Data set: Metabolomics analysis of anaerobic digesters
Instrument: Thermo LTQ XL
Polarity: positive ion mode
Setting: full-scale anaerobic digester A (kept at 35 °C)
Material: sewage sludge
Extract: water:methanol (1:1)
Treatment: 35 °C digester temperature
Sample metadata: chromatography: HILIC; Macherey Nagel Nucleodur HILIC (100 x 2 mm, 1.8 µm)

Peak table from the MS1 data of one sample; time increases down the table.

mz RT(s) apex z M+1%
158.912 745 1.5e4 - -
142.938 745 1.3e4 - -
65.012 746 1.0e4 - -
294.929 747 1.1e4 - -
234.917 747 1.1e4 - -
178.125 748 4.5e4 - -
80.948 748 3.8e4 - -
458.636 748 3.1e4 - -
112.895 748 2.9e4 - -
268.103 748 2.6e4 - -
104.976 748 1.1e4 - -
325.072 749 8.9e4 - -
606.384 749 1.7e4 - -
269.101 749 1.4e4 - -
458.347 749 1.2e4 - -
450.648 750 4.6e4 2 33
331.080 750 1.2e4 - -
473.339 751 2.3e4 2 84
222.152 751 1.6e4 - -
122.945 751 1.4e4 - -
217.104 751 1.2e4 - -
464.305 751 1.1e4 - -
270.093 751 9.4e3 - -
165.109 752 5.6e4 - -
82.026 752 2.6e4 - -
286.122 752 2.4e4 - -
114.091 752 1.7e4 - -
142.938 752 9.6e3 - -
287.117 753 2.7e5 - -
616.890 753 1.4e4 - -
82.945 753 1.4e4 - -
286.125 753 1.3e4 - -
593.702 753 1.2e4 - -
261.131 753 1.2e4 - -
136.941 753 1.1e4 - -
212.086 754 3.1e4 - -
286.096 754 1.0e4 - -
628.396 754 9.6e3 - -
594.204 755 2.6e4 - -
324.077 755 1.4e4 - -
